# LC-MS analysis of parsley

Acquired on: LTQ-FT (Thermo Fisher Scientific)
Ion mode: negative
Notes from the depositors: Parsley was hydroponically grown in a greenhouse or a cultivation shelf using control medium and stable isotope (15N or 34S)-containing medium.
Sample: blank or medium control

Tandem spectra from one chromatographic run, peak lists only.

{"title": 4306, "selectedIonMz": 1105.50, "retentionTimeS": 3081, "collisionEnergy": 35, "ions": [[743.96, 312], [976.17, 290], [994.30, 70], [1085.95, 999]]}

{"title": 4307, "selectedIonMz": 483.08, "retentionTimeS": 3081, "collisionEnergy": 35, "ions": [[306.32, 209], [386.82, 317], [393.84, 348], [396.95, 413], [403.57, 353], [415.19, 165], [419.28, 165], [435.29, 306], [436.39, 381], [437.13, 841], [438.97, 187], [443.17, 217], [447.13, 237], [453.21, 351], [463.32, 191], [465.10, 999], [466.02, 439], [474.09, 231]]}

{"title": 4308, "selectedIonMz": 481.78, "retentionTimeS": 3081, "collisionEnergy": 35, "ions": [[161.07, 134], [222.03, 217], [325.34, 139], [364.94, 587], [385.12, 474], [386.20, 613], [389.21, 153], [399.54, 157], [413.17, 189], [418.27, 153], [434.79, 360], [435.72, 999], [437.14, 185], [438.36, 167], [443.56, 358], [446.22, 414], [462.87, 579], [463.78, 239]]}

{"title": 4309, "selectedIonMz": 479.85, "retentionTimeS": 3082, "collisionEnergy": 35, "ions": [[231.34, 195], [282.35, 112], [310.88, 266], [332.29, 114], [405.79, 208], [410.87, 198], [412.71, 107], [413.93, 134], [430.45, 180], [433.33, 999], [434.02, 449], [435.09, 108], [442.46, 337], [443.28, 202], [459.28, 183], [461.42, 599], [462.08, 395], [462.79, 151]]}

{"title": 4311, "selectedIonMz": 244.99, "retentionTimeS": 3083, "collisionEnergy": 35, "ions": [[180.93, 999], [183.27, 10], [185.26, 21], [198.35, 13], [201.05, 32], [204.03, 24], [209.07, 25], [226.29, 32], [227.11, 73], [227.98, 15]]}

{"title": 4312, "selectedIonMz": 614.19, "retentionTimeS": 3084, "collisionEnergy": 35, "ions": [[354.24, 174], [447.30, 195], [517.19, 119], [517.86, 84], [523.99, 330], [546.02, 108], [546.94, 202], [551.72, 60], [567.67, 747], [570.96, 347], [572.52, 353], [578.08, 323], [585.59, 98], [591.58, 276], [593.73, 107], [595.96, 999], [600.31, 214], [606.04, 535]]}

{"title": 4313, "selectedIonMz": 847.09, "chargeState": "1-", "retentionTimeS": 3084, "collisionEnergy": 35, "ions": [[511.16, 121], [593.65, 396], [601.75, 54], [707.72, 187], [791.20, 408], [800.69, 168], [808.71, 354], [816.39, 999], [825.05, 785], [828.34, 174], [828.95, 505], [831.30, 214]]}

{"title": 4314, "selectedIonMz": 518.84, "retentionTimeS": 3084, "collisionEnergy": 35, "ions": [[267.18, 122], [289.17, 171], [393.06, 200], [427.55, 92], [431.17, 216], [443.18, 96], [451.03, 265], [453.66, 119], [456.27, 325], [472.21, 416], [473.36, 668], [474.77, 575], [480.26, 113], [481.76, 486], [482.43, 999], [492.11, 122], [500.49, 242], [501.32, 251]]}

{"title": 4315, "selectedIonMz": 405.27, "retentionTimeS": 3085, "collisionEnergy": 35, "ions": [[147.11, 32], [309.24, 61], [317.39, 52], [334.03, 41], [337.27, 32], [340.60, 57], [341.53, 272], [342.25, 66], [359.25, 999], [362.05, 48], [368.25, 58], [369.55, 177], [370.20, 97], [371.38, 43], [377.54, 50], [384.00, 77], [387.16, 208], [387.97, 113]]}

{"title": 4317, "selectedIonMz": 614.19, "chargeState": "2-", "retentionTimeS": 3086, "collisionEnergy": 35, "ions": [[427.40, 32], [454.62, 169], [461.42, 78], [466.53, 206], [498.26, 222], [517.45, 91], [518.24, 162], [524.42, 71], [557.15, 102], [560.20, 104], [567.66, 719], [574.74, 69], [577.60, 297], [591.13, 999], [596.24, 320], [618.10, 150], [1016.33, 306], [1114.68, 247]]}

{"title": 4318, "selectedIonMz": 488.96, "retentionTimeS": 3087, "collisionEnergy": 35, "ions": [[359.37, 54], [381.10, 999], [415.14, 22], [420.40, 20], [425.02, 45], [430.97, 29], [442.28, 60], [443.32, 88], [444.95, 80], [447.49, 20], [452.09, 33], [465.64, 36], [470.15, 35], [470.87, 42], [471.52, 39], [475.16, 21], [480.61, 61], [488.81, 26]]}

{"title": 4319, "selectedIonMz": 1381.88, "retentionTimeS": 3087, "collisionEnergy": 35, "ions": [[1381.84, 999]]}

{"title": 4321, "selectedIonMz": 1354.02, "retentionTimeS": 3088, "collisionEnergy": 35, "ions": [[1266.72, 999], [1298.33, 476]]}

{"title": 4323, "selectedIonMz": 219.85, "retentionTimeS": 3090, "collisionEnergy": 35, "ions": [[124.70, 11], [172.89, 27], [175.03, 58], [191.16, 12], [201.25, 180], [201.94, 999], [202.81, 13], [204.88, 11], [205.60, 22], [219.95, 23]]}

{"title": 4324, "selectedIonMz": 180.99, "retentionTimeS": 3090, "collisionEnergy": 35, "ions": [[89.00, 51], [104.93, 27], [109.89, 170], [136.92, 999], [139.25, 175], [162.94, 77]]}

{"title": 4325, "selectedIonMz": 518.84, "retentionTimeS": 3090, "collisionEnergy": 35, "ions": [[356.27, 169], [358.45, 42], [381.69, 36], [404.10, 60], [407.05, 117], [431.89, 235], [445.01, 140], [446.87, 72], [455.16, 180], [456.21, 140], [473.11, 492], [474.41, 361], [482.19, 999], [483.14, 76], [498.98, 97], [500.89, 236], [501.95, 114], [503.19, 99]]}

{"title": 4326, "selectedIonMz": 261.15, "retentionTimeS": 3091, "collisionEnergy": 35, "ions": [[199.06, 16], [214.88, 31], [216.78, 40], [243.23, 999], [245.25, 21]]}

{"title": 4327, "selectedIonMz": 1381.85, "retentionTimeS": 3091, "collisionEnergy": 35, "ions": [[1337.28, 398], [1361.23, 999], [1364.62, 745]]}

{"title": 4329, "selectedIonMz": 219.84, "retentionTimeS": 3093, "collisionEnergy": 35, "ions": [[151.86, 11], [173.06, 20], [175.06, 73], [190.95, 25], [201.84, 999], [205.36, 14], [219.93, 46]]}

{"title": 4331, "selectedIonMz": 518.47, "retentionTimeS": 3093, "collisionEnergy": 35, "ions": [[370.21, 251], [415.22, 119], [427.85, 119], [429.00, 217], [446.17, 104], [450.04, 554], [455.23, 371], [456.57, 82], [471.90, 327], [473.36, 243], [480.57, 333], [482.40, 999], [483.32, 66], [500.03, 647], [508.04, 170], [509.02, 232], [518.08, 196], [518.79, 91]]}

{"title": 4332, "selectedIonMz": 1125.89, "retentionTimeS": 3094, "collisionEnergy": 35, "ions": [[1070.07, 461], [1078.80, 999]]}

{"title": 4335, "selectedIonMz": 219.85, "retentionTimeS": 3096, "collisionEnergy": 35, "ions": [[173.06, 14], [175.03, 61], [176.04, 48], [177.15, 12], [183.10, 15], [201.72, 999], [219.82, 53]]}

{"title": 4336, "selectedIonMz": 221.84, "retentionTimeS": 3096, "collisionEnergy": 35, "ions": [[96.89, 16], [148.61, 39], [159.02, 520], [159.97, 107], [175.00, 15], [177.07, 213], [178.18, 64], [179.09, 17], [193.16, 41], [201.95, 15], [203.91, 999], [205.16, 115], [221.99, 44]]}

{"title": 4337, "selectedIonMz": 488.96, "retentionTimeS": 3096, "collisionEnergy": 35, "ions": [[251.93, 17], [354.29, 18], [374.89, 16], [381.09, 999], [392.20, 30], [400.29, 15], [420.28, 21], [424.88, 15], [427.52, 71], [443.30, 77], [444.24, 19], [445.13, 29], [451.21, 14], [452.53, 24], [453.92, 26], [470.18, 76], [471.18, 91], [471.99, 20]]}

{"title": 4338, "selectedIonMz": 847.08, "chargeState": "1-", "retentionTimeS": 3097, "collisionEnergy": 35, "ions": [[600.62, 816], [713.29, 466], [731.68, 706], [792.35, 513], [800.72, 449], [801.71, 999], [802.68, 264], [829.06, 79], [842.47, 345]]}

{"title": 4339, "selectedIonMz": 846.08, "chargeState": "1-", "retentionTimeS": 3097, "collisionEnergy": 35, "ions": [[616.34, 303], [639.08, 608], [738.56, 228], [745.35, 242], [799.83, 539], [828.54, 303], [841.95, 999]]}

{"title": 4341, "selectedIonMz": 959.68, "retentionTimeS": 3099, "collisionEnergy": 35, "ions": [[731.55, 491], [846.07, 196], [891.23, 514], [912.33, 103], [936.87, 999], [941.10, 108], [942.45, 139]]}

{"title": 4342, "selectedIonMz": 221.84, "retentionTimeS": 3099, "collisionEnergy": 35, "ions": [[131.09, 67], [135.97, 13], [159.06, 704], [160.15, 62], [175.91, 47], [177.18, 590], [178.02, 156], [192.73, 40], [201.28, 22], [203.20, 79], [203.92, 999], [204.90, 38], [221.81, 187]]}

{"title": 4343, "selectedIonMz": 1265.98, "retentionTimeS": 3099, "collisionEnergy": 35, "ions": [[1106.10, 583], [1221.74, 265], [1229.56, 336], [1246.26, 999]]}

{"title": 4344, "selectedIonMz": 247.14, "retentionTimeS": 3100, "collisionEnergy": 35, "ions": [[75.02, 10], [183.04, 11], [200.95, 13], [204.12, 17], [205.27, 11], [211.03, 17], [229.10, 999], [231.01, 50]]}

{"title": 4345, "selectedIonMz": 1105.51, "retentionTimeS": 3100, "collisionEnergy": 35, "ions": [[666.81, 42], [772.82, 135], [894.10, 158], [1086.01, 999]]}

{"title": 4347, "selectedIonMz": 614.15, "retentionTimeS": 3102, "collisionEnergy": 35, "ions": [[330.24, 161], [410.00, 339], [465.87, 183], [477.08, 216], [513.80, 83], [517.67, 401], [525.95, 70], [545.92, 123], [556.38, 429], [567.25, 443], [567.95, 999], [569.03, 145], [569.66, 91], [571.97, 277], [578.30, 584], [586.21, 73], [596.01, 403], [611.60, 100]]}

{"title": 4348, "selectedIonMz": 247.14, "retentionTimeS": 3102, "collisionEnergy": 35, "ions": [[210.95, 42], [229.21, 999], [231.14, 36]]}

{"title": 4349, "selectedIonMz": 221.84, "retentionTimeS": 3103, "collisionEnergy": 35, "ions": [[147.62, 35], [149.14, 25], [159.03, 955], [159.93, 140], [175.34, 71], [177.03, 751], [178.13, 199], [193.56, 18], [194.48, 40], [203.79, 999], [204.98, 49], [221.83, 34]]}

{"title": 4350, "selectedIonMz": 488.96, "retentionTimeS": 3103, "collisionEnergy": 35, "ions": [[233.21, 36], [300.05, 27], [314.90, 27], [381.06, 999], [393.25, 56], [404.27, 37], [407.37, 33], [421.01, 62], [443.13, 31], [444.65, 73], [448.97, 45], [452.40, 60], [469.11, 25], [470.15, 39], [471.08, 217], [472.05, 31], [480.06, 58], [489.15, 27]]}

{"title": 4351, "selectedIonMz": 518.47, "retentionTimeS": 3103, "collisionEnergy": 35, "ions": [[162.90, 101], [244.32, 82], [348.44, 85], [390.47, 625], [399.93, 62], [426.50, 812], [434.32, 69], [455.74, 104], [457.16, 70], [462.88, 173], [472.41, 231], [473.22, 201], [474.20, 184], [482.17, 788], [491.16, 204], [499.94, 999], [500.75, 322], [501.72, 123]]}

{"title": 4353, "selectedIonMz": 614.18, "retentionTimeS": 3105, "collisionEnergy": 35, "ions": [[307.20, 199], [465.84, 100], [499.23, 261], [556.70, 269], [568.01, 999], [569.37, 72], [570.96, 408], [576.73, 314], [578.34, 152], [579.07, 142], [588.42, 80], [595.26, 488], [596.18, 862], [604.35, 272], [606.02, 468], [611.86, 333]]}

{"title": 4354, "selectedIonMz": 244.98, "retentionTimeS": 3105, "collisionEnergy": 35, "ions": [[78.94, 11], [171.15, 12], [181.02, 999], [183.12, 26], [185.25, 34], [201.11, 79], [209.21, 11], [218.02, 12], [226.17, 12], [227.02, 130], [229.58, 14]]}

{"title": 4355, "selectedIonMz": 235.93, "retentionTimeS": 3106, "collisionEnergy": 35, "ions": [[80.09, 32], [128.03, 13], [145.91, 999], [163.12, 23], [163.90, 41], [172.19, 198], [191.11, 330], [191.90, 117], [192.81, 32], [193.83, 27], [199.72, 45], [213.75, 39], [215.17, 74], [217.14, 381], [218.05, 440], [235.99, 84]]}

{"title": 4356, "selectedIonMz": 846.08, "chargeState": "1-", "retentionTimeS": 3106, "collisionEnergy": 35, "ions": [[676.33, 795], [782.00, 615], [786.54, 95], [799.72, 182], [823.54, 212], [827.76, 597], [837.67, 999], [845.86, 88]]}

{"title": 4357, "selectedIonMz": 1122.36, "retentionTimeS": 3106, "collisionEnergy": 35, "ions": [[1090.13, 311], [1104.92, 338], [1106.89, 999], [1112.60, 158]]}

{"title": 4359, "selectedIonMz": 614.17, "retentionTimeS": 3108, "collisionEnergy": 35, "ions": [[197.03, 90], [282.61, 79], [340.60, 168], [403.84, 97], [421.51, 224], [529.52, 266], [546.85, 417], [552.99, 284], [567.98, 619], [570.58, 439], [572.60, 213], [585.47, 341], [588.95, 128], [595.88, 448], [596.80, 57], [603.94, 118], [605.33, 999], [613.91, 327]]}

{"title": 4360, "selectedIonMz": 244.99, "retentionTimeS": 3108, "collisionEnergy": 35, "ions": [[129.19, 11], [145.16, 16], [160.93, 11], [180.98, 999], [183.15, 30], [184.94, 35], [187.05, 21], [201.09, 35], [202.90, 29], [209.07, 43], [227.14, 163], [229.22, 17]]}

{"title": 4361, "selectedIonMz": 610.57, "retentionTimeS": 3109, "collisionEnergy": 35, "ions": [[228.85, 336], [387.15, 186], [431.82, 419], [443.14, 217], [465.10, 492], [470.20, 289], [525.84, 388], [537.30, 205], [541.82, 867], [551.91, 383], [552.81, 199], [563.73, 192], [564.82, 384], [567.55, 149], [572.02, 347], [582.08, 285], [592.43, 999], [593.24, 707]]}

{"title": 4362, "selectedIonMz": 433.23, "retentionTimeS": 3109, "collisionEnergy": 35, "ions": [[297.26, 64], [329.27, 142], [334.96, 136], [337.01, 100], [351.46, 91], [360.09, 120], [369.39, 344], [370.41, 99], [371.99, 102], [387.00, 999], [387.61, 88], [389.34, 680], [397.11, 68], [397.98, 75], [414.77, 298], [415.71, 434], [417.31, 122], [423.95, 93]]}

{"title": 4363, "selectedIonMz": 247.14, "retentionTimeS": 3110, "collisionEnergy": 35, "ions": [[184.15, 15], [211.00, 21], [212.02, 13], [219.20, 11], [229.13, 999]]}

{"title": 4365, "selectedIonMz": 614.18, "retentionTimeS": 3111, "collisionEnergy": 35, "ions": [[481.45, 111], [487.52, 380], [517.93, 219], [532.49, 615], [540.45, 768], [545.00, 227], [552.58, 999], [555.35, 382], [565.02, 171], [565.95, 109], [568.07, 534], [568.74, 214], [570.49, 937], [575.58, 232], [577.91, 403], [579.17, 209], [595.84, 254], [596.83, 431]]}

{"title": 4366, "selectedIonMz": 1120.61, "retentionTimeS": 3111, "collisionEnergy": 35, "ions": [[1055.94, 44], [1092.13, 345], [1111.19, 999]]}

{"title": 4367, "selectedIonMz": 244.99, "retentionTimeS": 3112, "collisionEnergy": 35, "ions": [[164.96, 12], [172.90, 12], [177.05, 18], [181.02, 999], [185.24, 46], [186.78, 11], [199.26, 28], [200.94, 113], [227.08, 135]]}

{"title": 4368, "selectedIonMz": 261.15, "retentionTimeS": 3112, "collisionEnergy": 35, "ions": [[181.22, 13], [214.85, 22], [217.02, 41], [226.01, 12], [243.16, 999], [245.18, 10]]}

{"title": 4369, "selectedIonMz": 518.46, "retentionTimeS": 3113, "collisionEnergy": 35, "ions": [[272.10, 153], [359.09, 394], [371.80, 108], [390.91, 155], [391.56, 63], [408.52, 71], [423.24, 294], [451.06, 115], [455.32, 277], [460.10, 186], [472.72, 469], [482.42, 999], [483.07, 171], [488.82, 102], [495.45, 743], [500.26, 372], [501.56, 398], [518.64, 87]]}

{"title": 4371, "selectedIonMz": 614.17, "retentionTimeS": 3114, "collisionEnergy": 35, "ions": [[311.38, 160], [329.01, 94], [352.62, 70], [477.51, 98], [487.12, 352], [499.33, 225], [511.27, 410], [517.86, 105], [529.60, 498], [545.98, 155], [567.79, 348], [569.21, 144], [571.03, 105], [591.48, 999], [592.23, 670], [594.97, 458], [596.07, 312]]}

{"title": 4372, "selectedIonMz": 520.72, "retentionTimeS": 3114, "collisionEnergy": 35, "ions": [[280.20, 205], [332.22, 190], [392.87, 165], [398.56, 96], [430.92, 102], [446.42, 168], [457.26, 400], [458.27, 89], [474.34, 999], [475.22, 921], [476.90, 75], [483.19, 160], [484.34, 904], [485.09, 268], [487.90, 398], [499.14, 151], [502.36, 389], [511.51, 150]]}

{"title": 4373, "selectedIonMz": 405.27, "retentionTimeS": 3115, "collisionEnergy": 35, "ions": [[231.30, 32], [232.01, 37], [233.07, 60], [241.35, 29], [257.31, 68], [267.30, 32], [301.23, 50], [325.47, 43], [341.39, 404], [359.21, 999], [361.25, 169], [362.43, 36], [367.39, 31], [369.05, 43], [370.18, 125], [387.03, 395], [388.12, 26], [396.50, 115]]}

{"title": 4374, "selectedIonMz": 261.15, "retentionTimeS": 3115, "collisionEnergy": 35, "ions": [[192.88, 14], [215.03, 32], [217.01, 30], [224.10, 13], [225.00, 22], [243.16, 999], [245.09, 10]]}

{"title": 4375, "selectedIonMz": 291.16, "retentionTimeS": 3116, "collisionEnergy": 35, "ions": [[149.07, 22], [153.01, 17], [155.21, 18], [174.91, 36], [179.28, 17], [190.74, 24], [213.17, 47], [229.22, 219], [233.20, 20], [245.04, 47], [247.36, 31], [249.22, 35], [255.11, 235], [257.18, 65], [264.33, 21], [271.25, 17], [272.56, 106], [273.27, 999]]}

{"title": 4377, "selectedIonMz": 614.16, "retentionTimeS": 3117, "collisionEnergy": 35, "ions": [[247.73, 111], [283.78, 44], [395.40, 101], [456.54, 162], [468.52, 58], [517.83, 524], [522.58, 72], [525.58, 86], [526.27, 112], [541.74, 231], [544.76, 119], [566.27, 119], [567.26, 999], [567.87, 368], [568.57, 175], [590.76, 37], [596.16, 593]]}

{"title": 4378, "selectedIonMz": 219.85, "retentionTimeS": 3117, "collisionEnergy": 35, "ions": [[149.07, 13], [173.77, 46], [175.05, 101], [175.99, 64], [183.77, 16], [201.01, 222], [201.83, 999], [202.52, 11], [204.84, 10], [219.96, 89]]}

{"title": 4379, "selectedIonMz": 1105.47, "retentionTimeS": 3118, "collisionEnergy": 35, "ions": [[994.78, 999], [1066.06, 244], [1084.29, 124], [1085.84, 513]]}

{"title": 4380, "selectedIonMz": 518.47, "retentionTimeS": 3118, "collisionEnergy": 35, "ions": [[311.93, 95], [314.70, 86], [368.82, 286], [370.23, 100], [379.46, 174], [428.92, 92], [449.69, 96], [460.58, 350], [472.13, 999], [473.13, 253], [474.38, 266], [480.32, 285], [482.30, 556], [483.05, 676], [484.38, 206], [499.99, 158], [501.50, 158], [516.22, 111]]}

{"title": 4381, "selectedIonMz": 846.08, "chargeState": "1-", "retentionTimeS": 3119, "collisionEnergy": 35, "ions": [[722.84, 325], [750.36, 185], [758.26, 261], [761.23, 126], [782.51, 119], [799.64, 328], [800.26, 327], [808.05, 149], [827.99, 999], [836.95, 227]]}

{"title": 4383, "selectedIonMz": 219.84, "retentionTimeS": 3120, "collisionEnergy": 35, "ions": [[86.92, 16], [128.05, 16], [175.15, 179], [176.07, 13], [201.11, 131], [201.91, 999], [205.27, 13], [219.94, 138]]}

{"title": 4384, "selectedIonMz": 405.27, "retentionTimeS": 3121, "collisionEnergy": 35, "ions": [[257.13, 56], [261.45, 32], [311.15, 54], [315.12, 31], [316.94, 39], [318.95, 31], [341.36, 339], [342.14, 33], [358.64, 295], [359.33, 999], [360.23, 67], [361.89, 128], [369.79, 121], [378.14, 25], [387.00, 435], [387.65, 31], [396.00, 97], [400.66, 44]]}

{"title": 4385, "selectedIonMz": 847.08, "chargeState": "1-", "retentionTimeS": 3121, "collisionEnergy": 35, "ions": [[775.12, 699], [789.53, 261], [792.70, 525], [800.92, 999], [802.98, 228], [807.54, 656], [828.97, 464], [837.75, 129]]}

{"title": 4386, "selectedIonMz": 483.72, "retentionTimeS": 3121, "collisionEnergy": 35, "ions": [[287.23, 191], [297.35, 215], [382.27, 219], [382.98, 273], [387.34, 602], [388.22, 209], [402.01, 250], [408.51, 255], [415.93, 266], [421.25, 339], [437.26, 461], [438.11, 666], [439.47, 511], [445.33, 537], [447.11, 755], [448.56, 591], [464.82, 675], [466.03, 999]]}

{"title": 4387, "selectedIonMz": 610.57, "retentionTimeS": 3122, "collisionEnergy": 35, "ions": [[301.84, 95], [490.96, 89], [492.82, 165], [520.17, 97], [537.10, 85], [542.97, 175], [548.76, 97], [563.86, 171], [564.54, 414], [565.97, 114], [566.83, 420], [574.41, 136], [578.77, 280], [582.12, 86], [591.84, 463], [592.63, 669], [601.18, 99], [602.48, 999]]}

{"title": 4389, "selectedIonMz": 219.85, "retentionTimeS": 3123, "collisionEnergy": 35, "ions": [[173.79, 11], [174.93, 155], [175.88, 93], [200.33, 20], [201.72, 999], [202.41, 35], [203.19, 13], [204.98, 16], [219.71, 97]]}

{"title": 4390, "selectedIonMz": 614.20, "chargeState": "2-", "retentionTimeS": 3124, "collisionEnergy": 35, "ions": [[312.81, 48], [349.18, 186], [358.14, 61], [497.43, 61], [545.81, 90], [551.11, 61], [567.41, 71], [568.25, 170], [569.81, 124], [577.89, 88], [586.04, 221], [592.62, 199], [593.58, 73], [596.00, 999], [597.10, 179], [605.20, 151], [614.58, 229], [631.60, 199]]}

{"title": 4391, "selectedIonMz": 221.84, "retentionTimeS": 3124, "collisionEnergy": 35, "ions": [[132.09, 16], [132.88, 14], [159.07, 63], [177.93, 15], [203.90, 999], [205.32, 20], [221.95, 51]]}

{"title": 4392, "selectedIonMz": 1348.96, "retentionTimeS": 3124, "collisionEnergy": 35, "ions": [[1348.39, 273], [1349.21, 999]]}

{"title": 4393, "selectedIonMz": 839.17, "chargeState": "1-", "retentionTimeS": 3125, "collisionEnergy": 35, "ions": [[481.19, 139], [742.67, 526], [771.80, 177], [778.70, 347], [792.95, 269], [794.35, 999], [797.94, 165], [811.95, 101], [815.41, 274], [816.16, 69], [820.80, 411]]}

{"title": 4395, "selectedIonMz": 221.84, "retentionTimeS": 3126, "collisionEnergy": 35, "ions": [[93.03, 20], [149.94, 21], [158.90, 43], [175.81, 18], [177.22, 60], [178.26, 15], [203.87, 999], [204.49, 25], [205.17, 32], [221.92, 62]]}

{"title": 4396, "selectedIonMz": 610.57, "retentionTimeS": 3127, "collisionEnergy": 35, "ions": [[300.06, 278], [315.86, 285], [372.39, 314], [414.16, 409], [509.11, 287], [525.93, 162], [560.11, 705], [564.16, 996], [567.31, 439], [568.73, 999], [572.97, 616], [590.65, 548], [592.03, 420], [592.77, 908], [593.40, 147], [610.83, 301]]}

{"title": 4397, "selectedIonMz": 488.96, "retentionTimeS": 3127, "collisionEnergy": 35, "ions": [[344.14, 48], [381.04, 999], [398.10, 13], [403.39, 11], [404.80, 15], [411.27, 11], [424.54, 49], [442.44, 135], [443.20, 130], [445.54, 18], [452.24, 96], [453.43, 17], [466.12, 18], [470.66, 60], [479.49, 36], [489.02, 40]]}
